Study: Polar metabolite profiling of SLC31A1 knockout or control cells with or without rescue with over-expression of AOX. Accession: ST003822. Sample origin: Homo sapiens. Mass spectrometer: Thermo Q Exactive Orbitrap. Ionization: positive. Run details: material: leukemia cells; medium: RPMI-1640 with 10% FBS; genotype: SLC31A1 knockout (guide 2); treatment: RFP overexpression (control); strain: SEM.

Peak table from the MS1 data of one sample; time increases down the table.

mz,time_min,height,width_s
415.036,4.32,3.7e4,22
164.067,4.32,2.8e4,13
84.508,4.32,2.6e4,18
413.779,4.34,6.3e4,27
186.149,4.34,2.4e4,46
438.377,4.37,2.9e4,55
394.351,4.37,2.4e4,18
315.174,4.39,2.8e4,50
792.550,4.39,2.7e4,21
120.081,4.42,3.1e5,7
187.180,4.44,1.4e5,21
414.223,4.44,5.1e4,21
403.004,4.44,3.2e4,40
150.063,4.44,3.2e4,22
84.508,4.44,3.0e4,18
190.098,4.44,2.8e4,47
158.117,4.47,1.4e5,27
311.185,4.47,3.1e4,46
748.609,4.47,2.8e4,13
90.547,4.47,2.6e4,31
308.279,4.47,2.6e4,18
222.097,4.49,1.1e5,9
222.032,4.52,3.3e4,30
146.118,4.52,3.3e4,59
142.123,4.52,2.9e4,22
73.065,4.54,2.6e4,46
205.071,4.59,3.8e4,36
176.104,4.62,4.3e4,10
294.116,4.62,2.4e4,31
187.108,4.64,5.4e4,33
176.121,4.64,4.8e4,9
129.109,4.64,3.5e4,6
85.028,4.64,2.7e4,28
205.086,4.64,2.7e4,9
234.149,4.64,2.5e4,15
118.065,4.67,9.9e4,24
184.097,4.67,5.5e4,79
207.113,4.67,4.4e4,22
175.116,4.67,4.0e4,18
103.054,4.67,3.8e4,19
176.051,4.67,2.4e4,15
202.107,4.69,1.2e5,92
111.081,4.69,1.1e5,21
140.079,4.69,7.4e4,16
158.090,4.69,7.4e4,21
131.049,4.69,4.9e4,16
202.090,4.69,4.8e4,39
178.118,4.69,4.1e4,15
350.985,4.69,3.8e4,67
91.054,4.69,3.7e4,58
133.069,4.69,2.5e4,30
377.165,4.69,2.5e4,10
128.101,4.72,3.2e5,21
217.140,4.72,1.1e5,24
190.086,4.72,5.3e4,27
244.081,4.72,3.9e4,89
227.212,4.72,3.3e4,9
157.170,4.72,3.0e4,53
319.019,4.74,7.7e4,58
338.034,4.74,6.2e4,52
199.116,4.74,5.2e4,22
166.079,4.74,3.6e4,16
169.085,4.74,3.4e4,36
174.107,4.74,3.3e4,15
116.143,4.74,2.6e4,22
232.101,4.74,2.5e4,15
176.121,4.77,5.8e4,9
492.985,4.77,2.6e4,25
414.034,4.79,2.7e5,70
142.050,4.79,1.1e5,33
152.107,4.79,6.4e4,21
179.064,4.79,4.9e4,126
156.102,4.79,2.8e4,22
254.108,4.79,2.7e4,19
121.069,4.79,2.5e4,40
414.042,4.81,1.0e5,53
414.058,4.81,3.4e4,22
217.107,4.81,3.3e4,119
167.034,4.81,2.9e4,15
396.978,4.84,9.7e4,28
90.108,4.89,1.9e5,62
103.500,4.89,7.0e4,82
415.036,4.89,4.8e4,39
222.032,4.89,3.3e4,18
352.017,4.89,2.8e4,25
379.971,4.91,1.0e5,73
814.969,4.91,8.2e4,67
413.775,4.91,7.6e4,21
90.218,4.91,5.9e4,62
90.217,4.91,3.6e4,90
167.107,4.91,2.7e4,43
414.228,4.94,8.6e4,27
417.996,4.94,6.7e4,61
447.346,4.94,2.5e4,41
810.003,4.96,1.4e5,46
205.086,4.96,2.8e4,10
227.212,4.96,2.6e4,9
414.223,4.99,6.3e4,12
380.963,4.99,6.3e4,50
90.219,4.99,3.6e4,59
536.166,4.99,2.6e4,76
418.007,5.01,7.4e4,71
398.975,5.01,6.5e4,19
216.123,5.01,3.0e4,34
400.253,5.01,2.4e4,18
245.095,5.04,4.0e4,25
544.033,5.09,1.4e5,74
198.055,5.11,4.0e4,65
367.019,5.11,3.4e4,36
286.055,5.11,2.9e4,13
169.973,5.14,5.6e4,42
240.086,5.14,4.9e4,93
90.547,5.14,2.6e4,36
869.937,5.16,9.3e4,148
336.023,5.16,5.5e4,101
355.064,5.16,4.9e4,19
403.004,5.19,1.2e5,18
198.087,5.19,1.1e5,21
309.126,5.19,6.5e4,16
304.065,5.19,6.2e4,15
285.071,5.19,5.6e4,21
215.139,5.19,5.0e4,30
229.043,5.19,3.6e4,43
378.102,5.19,2.9e4,13
181.122,5.19,2.9e4,16
169.097,5.19,2.6e4,27
197.056,5.19,2.5e4,19
239.128,5.19,2.4e4,27
275.076,5.21,3.5e5,16
431.092,5.21,2.3e5,16
215.066,5.21,1.6e5,67
438.059,5.21,1.5e5,13
144.102,5.21,7.7e4,36
140.107,5.21,7.1e4,25
345.086,5.21,6.9e4,12
528.074,5.21,6.4e4,25
242.066,5.21,6.0e4,10
110.060,5.21,4.7e4,47
226.132,5.21,4.5e4,12
136.076,5.21,4.4e4,46
259.045,5.21,4.2e4,13
230.027,5.21,4.1e4,16
214.032,5.21,3.8e4,30
112.022,5.21,3.8e4,62
156.029,5.21,3.0e4,18
535.091,5.21,2.6e4,15
148.097,5.23,1.3e5,25
271.038,5.23,1.1e5,15
230.066,5.23,9.2e4,25
124.022,5.23,8.9e4,30
132.107,5.23,8.1e4,7
697.015,5.23,5.9e4,25
245.076,5.23,5.0e4,10
219.057,5.23,3.4e4,24
377.165,5.23,3.0e4,44
492.985,5.23,2.9e4,21
108.044,5.23,2.9e4,74
170.045,5.23,2.4e4,15
215.055,5.26,1.9e5,18
209.092,5.26,1.7e5,19
286.092,5.26,1.6e5,55
216.098,5.26,1.2e5,18
157.061,5.26,5.2e4,21
188.055,5.26,5.2e4,56
197.045,5.26,4.8e4,30
526.022,5.26,3.4e4,16
545.037,5.26,3.3e4,76
243.050,5.26,2.7e4,16
337.030,5.28,2.9e5,86
163.071,5.28,1.2e5,22
200.055,5.28,6.7e4,22
91.107,5.28,6.5e4,15
261.060,5.28,5.6e4,33
308.117,5.28,4.1e4,16
205.118,5.28,3.2e4,21
156.138,5.28,3.1e4,71
333.081,5.28,2.6e4,9
200.092,5.28,2.5e4,28
206.102,5.31,2.4e5,30
283.038,5.31,2.3e5,55
173.128,5.31,1.3e5,47
174.057,5.31,5.2e4,19
403.304,5.31,4.1e4,33
506.113,5.31,3.5e4,16
140.034,5.31,3.4e4,52
567.061,5.31,3.4e4,7
149.117,5.31,2.5e4,15
155.081,5.33,2.2e5,81
285.108,5.33,4.1e4,43
233.085,5.33,3.9e4,22
139.075,5.33,3.7e4,22
166.050,5.33,3.2e4,49
431.035,5.33,3.1e4,39
664.454,5.33,2.9e4,22
104.071,5.36,2.6e5,62
127.061,5.36,2.1e5,21
316.101,5.36,8.2e4,49
164.055,5.36,5.5e4,30
870.939,5.36,5.1e4,44
287.087,5.36,5.0e4,33
